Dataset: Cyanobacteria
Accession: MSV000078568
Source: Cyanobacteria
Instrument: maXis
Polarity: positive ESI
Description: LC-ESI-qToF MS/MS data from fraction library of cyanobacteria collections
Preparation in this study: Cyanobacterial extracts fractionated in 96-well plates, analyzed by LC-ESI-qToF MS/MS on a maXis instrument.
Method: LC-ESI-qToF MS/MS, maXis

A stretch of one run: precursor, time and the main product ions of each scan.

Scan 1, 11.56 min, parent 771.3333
226.9496 100
430.9096 45
362.9222 35
635.8958 32
769.4802 30
257.1033 29
158.9640 27
456.3690 25
686.4684 25
769.5344 22
634.8730 22
523.4594 22
567.1565 22
151.0742 21
302.2332 21
762.6986 21
469.9349 21
438.5152 20
323.1770 20
471.3854 20
620.5203 20
702.8571 20
703.4739 20
327.2224 19
375.2468 19
768.0770 19
184.8822 19
479.3375 19
498.9016 19
701.5020 19
705.0428 19
735.4750 18
305.1633 18
509.9493 18
639.4232 18
709.6310 18

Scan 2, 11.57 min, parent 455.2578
452.4799 100
453.4820 89
413.2690 31
453.1980 30
452.2169 21
243.1083 20
344.0467 20
229.2370 20
125.0971 19
414.2673 19
267.2265 18
309.1457 18
249.9345 17
315.1820 17
358.9872 17
177.0848 17
387.2204 17
331.0619 16
255.1297 16
435.3624 16
452.3523 16
136.9586 15
411.9701 15
453.2732 15
413.3809 14
284.2878 14
303.1055 14
315.1573 14
390.2569 14
149.0485 13
256.2529 13
417.2575 13
453.3646 10

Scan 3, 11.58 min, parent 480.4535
441.2974 100
149.0218 60
477.2750 44
329.1747 40
266.0925 39
478.3691 39
460.2880 38
167.1065 36
347.9107 36
477.2423 36
167.0345 34
369.3418 33
469.1414 30
254.2850 29
433.3262 29
158.9592 29
230.1527 29
283.1683 29
286.3043 29
293.1833 29
459.1319 29
161.1290 28
337.1211 27
477.3485 27
478.2750 27
169.0852 27
405.3692 27
371.9238 26
183.1035 25
242.2899 25
411.1708 25
178.9991 24
284.0798 24
360.2173 23
453.8771 23

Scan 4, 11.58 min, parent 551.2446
549.3779 100
481.2585 66
470.3641 45
548.5944 45
254.2833 43
464.5217 43
95.0997 38
226.9610 38
295.2687 38
425.2088 38
270.3234 35
472.9721 35
532.7050 35
282.3106 35
298.3505 35
122.0974 34
528.3098 34
199.0925 33
256.2662 32
549.7351 32
201.1671 31
270.1162 30
289.1767 30
349.6982 30
408.2428 30
467.1825 30
107.9654 29
156.0698 29
200.0961 29
398.3846 29
485.3673 29
482.3131 29
551.2384 29
240.1852 28
299.0624 28
507.2522 28

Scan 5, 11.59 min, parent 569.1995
226.9484 100
158.9631 63
362.9222 52
566.6226 50
430.9137 45
567.6099 33
221.1544 29
184.1335 29
567.4777 28
336.2594 27
567.3893 26
566.4721 24
521.5781 21
189.1242 21
211.1488 21
527.2722 21
331.1560 21
551.4440 21
164.1488 20
294.9376 20
316.2285 20
165.0883 20
190.1340 20
300.9890 20
566.8246 20
128.0588 19
537.8150 19
566.3645 19
532.4479 18
437.2285 18
122.0979 17
403.3766 17
217.1236 17
265.9724 17
301.1410 17
311.2344 17

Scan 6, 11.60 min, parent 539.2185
469.3618 100
399.1702 58
265.9641 48
536.6133 42
536.5811 37
537.3445 34
470.3588 31
401.9333 29
537.4546 27
226.9535 27
537.3989 25
400.1695 22
458.9392 22
362.9243 18
471.3801 18
307.1691 16
471.3501 16
537.6083 16
108.0840 14
135.1207 14
495.5304 13
537.2451 13
303.1128 13
506.8361 12
291.1259 12
469.2112 12
109.1016 12
469.9397 12
519.5385 12
537.1099 12
261.1756 12
478.4366 12
229.1579 11
308.2197 11
483.5381 11
536.3670 11

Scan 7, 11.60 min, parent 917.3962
551.2635 100
469.3631 97
552.2727 91
639.2780 71
469.3310 46
565.2430 44
538.2599 35
537.2460 32
830.5661 29
553.2759 28
640.2839 27
579.2589 21
566.2480 20
503.2489 19
470.3620 18
521.2555 17
621.2697 17
596.2877 16
539.2602 15
554.2693 15
522.2557 14
831.5823 14
595.2882 14
606.2431 12
645.2748 12
641.2900 11
638.2714 10
609.2585 10
226.9503 9
607.2537 9
622.2786 9
899.5624 9
900.5833 9
885.5709 9
915.1978 8
522.5946 8

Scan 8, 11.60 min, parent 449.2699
226.9547 100
447.2797 71
406.3168 59
149.0203 51
200.2033 45
150.0318 40
348.1933 40
187.1158 38
296.2032 37
403.3011 36
243.9408 36
284.2881 35
363.1596 35
446.3672 35
348.6650 34
407.3914 34
425.9318 33
447.3750 33
158.9598 32
446.2464 32
378.2210 31
406.2596 31
433.2953 31
107.9656 30
379.1852 30
446.4600 30
382.2991 29
404.6609 29
152.0198 29
196.1306 29
217.9309 29
293.1700 28
354.2792 28
381.2999 28
447.1912 28
447.3357 28

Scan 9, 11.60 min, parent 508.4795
469.3294 100
505.3965 68
505.5480 56
469.3643 51
284.3003 51
270.3134 38
470.3701 36
506.5627 29
437.3206 27
470.3275 27
489.3750 26
304.9864 26
499.3499 25
353.0481 25
149.0317 24
415.0904 24
438.2375 24
464.3617 24
130.1571 23
423.1684 23
489.4323 23
451.3486 23
468.4139 23
150.1244 22
458.9449 22
464.5204 22
222.2140 22
233.9966 22
506.5128 22
421.2133 21
479.0070 21
437.2355 20
145.0985 20
197.0820 20
308.9327 20
375.3204 20

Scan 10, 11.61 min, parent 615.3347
613.3416 100
615.3351 36
612.4232 31
309.1846 30
150.1268 25
583.4383 25
262.1483 23
230.1183 22
207.0947 19
611.4123 18
322.2550 17
576.4162 17
191.1062 16
168.9871 16
354.2568 15
499.4582 15
233.1421 15
318.2384 15
227.1352 15
391.2250 15
496.1197 15
325.2051 14
389.2992 14
163.1461 14
343.2725 14
613.4399 14
115.0734 14
151.0694 14
177.0877 14
187.1430 14
245.1506 14
282.1115 14
452.3740 14
499.3826 14
150.0610 13
243.1334 13

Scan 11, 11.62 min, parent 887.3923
609.2698 100
591.2606 45
610.2760 37
549.2471 29
608.2649 25
592.2624 20
559.2323 15
531.2373 13
548.2391 13
550.2532 12
560.2397 7
536.2438 6
611.2738 6
532.2436 6
503.2405 5
590.2587 4
535.2296 4
452.2203 4
455.3330 4
226.9523 4
521.2753 4
539.2482 4
577.2436 4
593.2723 4
475.2173 3
441.2986 3
612.2769 3
517.2330 3
515.2377 3
885.5802 3
816.5133 3
883.5730 3
459.2277 3
821.5823 3
610.3474 3
476.2214 3

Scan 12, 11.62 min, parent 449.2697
149.0253 100
447.1710 65
177.0560 52
446.2457 51
426.3098 50
337.1545 49
360.0291 49
377.2543 49
99.0501 47
303.2029 45
214.0999 44
364.2359 44
381.2417 44
447.7392 43
419.2644 42
447.2715 42
289.2279 41
375.1895 41
271.3182 39
337.2385 39
423.3221 39
391.1700 38
442.1903 38
446.3767 38
447.2124 38
260.0802 37
311.9233 37
404.3329 37
169.0519 36
226.9490 36
228.2342 36
381.9763 36
444.3017 36
158.9745 34
379.1311 34
419.3093 34

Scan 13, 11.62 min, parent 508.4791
469.3282 100
441.2986 34
437.2365 31
470.3699 22
505.3886 21
465.3264 19
371.1669 17
123.0802 16
155.0624 16
433.3050 16
506.4645 16
506.5546 16
238.1423 15
461.2113 15
284.3325 15
258.3055 14
440.2802 14
449.3448 14
189.1574 13
229.2423 13
261.1789 13
465.5332 13
476.3022 13
285.3292 13
441.1783 13
471.7969 13
417.2379 12
443.3040 12
459.2818 12
111.0389 12
270.3176 12
318.2456 12
357.1578 12
395.2024 12
441.2117 12
459.2264 12

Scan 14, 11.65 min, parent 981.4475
409.1950 100
477.2564 58
545.3229 52
410.2011 50
539.3266 50
177.0877 45
615.4454 42
478.2584 41
577.3171 41
522.5958 41
285.1787 39
343.2266 37
977.5302 34
507.2876 33
632.2585 31
367.2228 31
617.2881 31
643.4490 30
931.6157 29
432.9207 29
480.2967 29
517.3046 29
546.3257 28
164.0877 28
337.2346 28
713.4387 27
217.1003 27
219.0677 27
340.1737 27
226.9505 26
329.2051 26
433.3680 26
603.3912 26
654.4293 26
913.5991 26
134.1025 26

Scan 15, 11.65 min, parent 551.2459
509.3586 100
481.2556 85
510.3594 75
482.2613 41
483.3420 35
240.2656 35
483.3935 29
277.2265 27
510.5428 25
551.2529 25
298.3542 24
509.3994 24
475.4510 24
265.1393 23
318.2063 23
548.5792 23
188.1051 22
229.1587 22
207.1748 21
283.3216 21
295.1628 21
549.3848 21
136.1100 20
139.0719 20
229.1096 20
466.5294 20
259.0958 20
313.0980 20
348.9956 20
484.3464 20
511.3750 20
130.1548 19
176.9949 19
235.2065 19
282.3138 19
509.5497 19

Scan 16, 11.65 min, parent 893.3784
539.2393 100
889.5743 81
540.2419 47
611.2786 33
550.2528 31
890.5756 30
610.2659 29
891.6054 16
551.2569 16
609.2635 15
592.2552 15
612.2861 14
541.2397 13
591.2493 13
593.2787 12
615.2615 12
455.3157 11
461.3093 10
480.3621 10
534.9674 10
229.1174 10
558.4663 10
355.0728 10
619.3514 10
522.5905 10
381.2181 10
503.2719 10
267.1259 9
891.5171 9
129.9823 9
397.3054 9
429.3345 9
459.3710 9
488.9083 9
889.1458 9
447.2422 9

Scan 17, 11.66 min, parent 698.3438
226.9533 100
634.8763 35
159.1199 35
430.9107 34
566.8864 33
696.4669 24
368.2149 21
696.5311 21
381.2026 20
261.1176 19
123.0978 19
593.4855 19
258.1646 18
283.1283 18
445.2497 18
645.4808 18
162.0144 17
227.1111 17
340.9757 17
438.5197 17
562.2392 17
122.1041 17
295.2039 17
253.1758 16
283.0915 16
355.1905 16
361.2191 16
119.0865 16
383.2177 16
668.6003 16
695.9335 16
153.1381 16
164.1515 16
283.2656 16
445.1909 16
657.4615 16

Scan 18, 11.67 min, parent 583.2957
279.1721 100
327.2289 79
328.2352 14
280.1743 14
580.6412 5
539.3232 5
581.3668 4
581.6407 4
329.2345 3
281.1768 3
379.9194 3
580.3568 2
282.3137 2
311.9253 2
226.9495 2
536.5775 2
243.9440 2
150.1253 2
430.9228 2
580.4492 2
166.0898 2
507.3607 2
496.3749 2
327.3079 1
456.8503 1
135.0768 1
149.1339 1
242.1603 1
257.0982 1
564.3177 1
122.1021 1
182.1197 1
251.1318 1
363.7995 1
497.3574 1
279.9868 1

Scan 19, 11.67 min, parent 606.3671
257.1903 100
135.0783 35
258.1918 23
157.0990 19
199.1450 17
121.0995 15
565.3966 14
303.2535 14
564.4067 14
302.2489 12
137.0955 11
213.1601 11
603.4130 11
239.1796 10
604.4357 9
603.4869 9
158.9570 8
259.1982 8
173.1302 8
265.9502 8
131.0865 7
603.4352 7
159.0799 6
218.1237 6
123.1178 6
564.5447 6
142.1370 6
251.2390 6
294.9308 6
151.1135 6
401.2381 6
143.0851 6
173.0785 6
111.0788 6
437.2543 6
165.1216 5

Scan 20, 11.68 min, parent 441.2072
438.5009 100
439.5061 90
439.3462 30
438.2407 17
136.1195 11
178.0901 11
223.0901 11
395.3648 10
149.1314 10
351.1889 9
217.1035 9
219.1725 8
439.2380 8
107.0846 8
437.0338 8
352.1068 8
135.1207 7
402.9698 7
314.2155 7
438.3401 7
181.0499 7
395.3273 5

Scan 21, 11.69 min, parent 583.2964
279.1711 100
327.2284 79
280.1742 23
328.2299 17
281.1765 3
329.2334 3
581.6352 2
580.6392 1
580.3526 1
297.1793 1

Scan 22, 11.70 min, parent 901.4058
605.2730 100
606.2756 44
623.2819 38
531.2333 34
624.2849 28
559.2338 27
549.2480 22
622.2728 22
503.2492 17
604.2641 15
560.2336 14
607.2859 11
625.2904 10
550.2515 10
226.9492 9
702.8563 9
533.2440 9
532.2437 7
504.2424 7
521.2597 6
516.2501 6
541.2156 6
884.5753 6
475.2040 6
594.2397 6
899.1298 6
898.6118 5
878.2645 5
107.0820 5
476.2127 5
605.4190 5
555.4728 5
565.2402 5
392.2867 5
475.3755 5
548.2390 5

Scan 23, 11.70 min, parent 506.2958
437.2343 100
503.4354 62
503.3256 61
270.3171 46
135.0160 38
503.2869 38
257.2660 37
394.8803 36
439.1489 36
459.2208 34
478.9266 34
129.9886 33
437.8765 33
220.1741 32
257.3043 32
203.0278 31
394.2914 31
399.2696 31
127.1122 30
465.3550 30
462.3252 29
293.2165 29
227.0833 28
251.2473 28
484.9854 28
256.2994 27
369.7768 27
136.1165 27
200.0983 27
469.3211 27
494.3729 27
504.5095 27
346.7971 26
447.3819 26

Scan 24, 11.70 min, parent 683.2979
122.0973 100
613.3371 59
681.3610 58
226.9483 57
681.4849 56
597.3220 54
480.8532 50
679.5759 50
681.4076 50
680.4937 47
205.0886 46
379.2495 45
161.0907 44
201.1637 43
320.2885 43
387.2584 42
396.9034 42
413.2542 42
429.3452 42
158.9632 41
358.2061 41
193.1538 40
619.1064 39
317.1801 38
392.2473 38
431.2646 38
528.4043 38
553.4066 38
193.0874 37
360.2200 37
369.2681 37
571.4276 37
640.3976 37
156.1365 36
287.1525 36
583.3472 36

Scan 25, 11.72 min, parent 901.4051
605.2711 100
623.2825 43
531.2360 38
606.2755 33
559.2299 25
624.2863 23
560.2271 18
532.2349 18
549.2431 17
622.2753 16
226.9483 16
883.5674 13
884.5655 13
607.2799 13
533.2455 9
515.2365 9
899.5871 8
634.8664 8
550.2531 7
625.2814 7
548.2395 6
483.3412 6
603.9036 6
457.3596 6
498.8883 6
362.9284 6
492.1754 6
552.2695 6
899.1399 6
521.2448 5
561.2285 5
504.2547 5
270.9821 5
503.2360 5
296.2013 4
453.5356 4

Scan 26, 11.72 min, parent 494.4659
226.9489 100
455.3097 54
362.9218 39
141.1295 37
452.4886 35
158.9608 34
427.2770 31
240.2765 31
269.2325 29
409.1658 29
448.3932 28
431.3669 28
220.2016 26
397.1483 24
450.3108 24
360.9521 23
187.0520 23
453.2475 23
156.1411 22
428.2729 22
492.3327 22
167.0336 22
237.1928 21
305.2451 21
446.3940 21
489.8077 20
111.0402 20
452.2568 20
457.1617 20
457.3575 20
242.2733 19
265.2154 19
407.1879 19
491.3397 19
213.1242 19
232.1762 19

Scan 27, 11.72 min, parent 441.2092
438.5032 100
439.5070 63
438.2355 57
439.2469 28
439.3281 27
371.1595 26
159.1365 20
173.1238 18
301.0979 18
372.1597 17
228.2717 15
275.1085 15
186.9377 15
394.2075 15
396.3358 15
427.3428 14
199.1897 13
427.3839 13
373.2661 13
400.2234 13
226.9448 12
397.2316 12
439.1255 12
231.0852 12
353.3262 12
399.2405 8

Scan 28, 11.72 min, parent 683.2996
122.0962 100
613.3270 75
681.5081 64
637.4236 57
279.1264 50
415.1850 50
679.5120 49
680.5082 48
301.2205 47
681.4639 47
181.1048 46
242.9240 45
343.2171 45
550.3948 45
579.4260 45
625.4186 45
193.1008 44
589.4556 43
639.5235 42
664.4711 42
226.9476 41
347.2522 41
616.4886 41
235.1288 40
374.2124 40
667.5296 40
175.0746 39
215.1770 39
261.1385 39
272.0707 39
329.2198 39
277.2115 38
280.2012 38
451.3263 38
120.9824 37
363.2733 37

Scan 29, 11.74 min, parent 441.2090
439.5030 100
438.5001 74
438.2381 20
399.2459 12
439.2339 9
213.2730 9
438.3577 8
439.3048 7
438.2791 6
135.0022 6
304.9745 6
371.1631 6
381.3451 6
293.2473 6
174.1495 5
275.1047 5
405.3197 5
203.0591 5
287.2977 5
257.0906 5
298.3120 5
305.9799 4
306.7670 4
139.0011 4
158.9638 4
214.2534 4
315.0964 4
438.9141 4
439.4561 4
265.9620 3

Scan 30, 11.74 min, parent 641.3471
639.4063 100
639.5081 17
227.1343 14
283.2636 13
510.3963 11
227.1583 9
144.0668 9
219.1361 9
259.1270 9
362.2889 9
508.1521 9
219.1744 9
109.1012 8
119.0796 8
311.2919 8
347.2198 8
380.7857 8
559.2923 8
166.0942 8
275.1720 8
305.2459 8
527.3759 8
232.1670 8
436.2086 8
174.1364 7
349.2138 7
608.3605 7
135.0392 7
175.1066 7
179.1398 7
533.3698 7
200.9493 7
410.3068 7
519.3279 7
559.5323 7
637.4713 7

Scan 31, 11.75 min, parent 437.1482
371.1566 100
403.3396 84
435.3400 76
239.0973 73
435.2181 73
301.1713 69
150.0239 67
185.8841 65
184.8901 64
320.8641 61
371.3283 61
240.2394 59
299.0857 53
221.1467 52
353.1103 52
303.1393 49
371.2247 48
434.2410 48
315.1530 47
434.2785 33

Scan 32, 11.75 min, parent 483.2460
481.2594 100
480.5472 58
441.2922 29
481.5482 26
481.3652 13
287.1594 7
445.3448 7
173.0798 7
329.1305 7
231.0617 7
279.1904 7
413.2827 7
200.1969 6
479.0966 6
481.5104 6
156.0719 6
214.1369 6
238.2519 6
415.3280 6
191.1019 5
119.0809 5
265.9619 5
450.3220 5
344.2193 5
447.4342 5
365.2263 5
463.2501 5
293.2029 5
437.3855 5
442.3008 4

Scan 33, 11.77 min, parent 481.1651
441.2993 100
442.2962 44
133.0650 35
254.2815 35
229.1591 31
197.0731 31
228.2696 28
342.2770 28
357.2095 28
478.2906 28
253.1682 27
346.2792 27
479.3441 27
434.4365 26
435.3619 25
256.2685 25
268.2909 24
98.9825 24
217.0882 24
243.0770 24
261.1299 24
461.2870 24
479.1104 24
441.6579 23
139.0364 23
248.2102 22
251.1247 22
478.3491 22
111.0051 21
175.0384 21
379.8394 21
478.2440 21
250.2269 20
455.2639 20
244.1671 19
416.9889 19

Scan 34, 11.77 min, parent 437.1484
434.2896 100
435.2759 96
301.1579 81
205.1659 76
371.2176 72
164.1537 70
349.1845 70
371.1683 69
253.1279 64
252.8810 62
165.1648 59
188.9161 59
293.1386 59
389.3315 59
435.3645 59
284.3042 58
300.9680 57
396.3731 55
175.1095 51
394.4067 50
242.2902 49
282.7128 49
379.2851 49
435.1460 49
167.0600 47
217.0677 47
435.2249 36

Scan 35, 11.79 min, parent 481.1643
441.2946 100
478.3492 89
442.2975 67
253.1504 54
147.1236 46
479.3347 39
479.2470 34
151.1109 31
206.1964 31
425.7507 30
177.9571 29
313.9364 29
445.4595 29
276.9250 28
317.3230 28
284.2610 25
125.0215 24
244.1706 24
345.1956 24
352.2220 24
434.3832 24
479.2025 24
210.9610 23
413.2677 23
196.9924 22
231.0865 22
350.3126 22
382.4116 22
411.3082 22
436.3762 22
443.4082 22
479.3795 21

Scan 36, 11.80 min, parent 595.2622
593.4107 100
593.3672 68
553.4506 61
493.5476 56
525.2910 54
199.0926 52
142.0656 48
342.2591 45
161.1316 44
553.3456 42
216.1046 41
554.3466 41
205.1633 41
593.4500 40
144.0767 39
335.1949 39
464.5200 39
283.2621 37
391.2522 37
526.3105 37
566.4554 37
592.8843 37
391.2010 36
414.1824 36
277.1800 35
342.2113 35
389.3770 35
435.3625 35
592.4647 35
149.1336 34
299.1795 34
528.3923 34
135.1159 33
325.2263 33
401.2733 33
456.8355 33

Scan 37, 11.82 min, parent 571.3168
569.3122 100
571.3130 16
569.4204 10
532.4061 10
299.1961 9
531.3802 8
215.1720 8
440.2787 8
317.1770 7
197.9735 7
216.9444 7
228.9516 7
150.1239 7
160.9697 7
509.3508 7
526.4308 7
527.3123 7
226.9553 7
283.2013 7
534.8141 7
568.5856 7
213.1249 7
569.1426 6
536.3245 6
461.1371 6
203.0677 6
388.7600 6
494.3027 6
569.6101 6
97.0636 5
293.1487 5
343.1790 5

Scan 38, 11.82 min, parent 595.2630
593.4171 100
525.2907 69
553.3395 54
562.3636 52
593.3550 52
158.9915 45
282.3192 45
268.3018 43
111.0427 42
273.1887 42
509.2723 41
592.4155 41
149.0944 40
220.1448 40
301.1542 40
355.2639 40
554.3452 40
291.2235 38
311.1953 38
526.2984 38
171.1013 36
492.5656 36
119.0862 35
142.0771 35
283.3218 35
367.2239 35
391.9089 35
579.4232 35
343.2014 35
374.2984 35
593.2222 35
147.9958 34
247.1140 34
555.3328 34
187.1642 33
215.0961 33

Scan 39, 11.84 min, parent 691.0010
355.0669 100
356.0678 79
372.1013 74
371.0983 71
687.4330 63
282.0419 54
357.0621 53
225.0389 50
299.0633 50
373.0920 49
283.0423 48
687.1761 48
223.0602 43
688.5336 43
266.9988 41
181.1207 39
281.0429 39
688.3770 38
689.1791 37
688.4554 36
358.0521 34
688.4460 34
301.0645 33
417.2836 33
226.9439 32
207.0349 32
689.4988 31
282.0641 31
688.1855 31
674.0608 30
430.0874 29
448.1191 28
625.4734 28
191.0297 27
224.0614 26
268.0005 26

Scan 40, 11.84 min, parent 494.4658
226.9493 100
158.9618 30
242.2809 24
491.3789 22
491.2942 18
232.9825 17
184.0649 16
227.1696 15
454.7863 15
491.2522 15
271.3293 15
491.2020 15
188.0411 14
191.8667 14
252.1431 14
296.3210 14
297.1985 14
455.3721 14
492.7080 14
268.2897 14
455.3133 14
457.3762 14
103.0739 14
129.9837 14
294.9388 14
254.3025 13
400.3347 13
479.2213 13
492.2937 13
483.2372 13
487.8058 13
318.7866 13
491.3406 13
492.0251 13
362.9280 12
429.6698 12
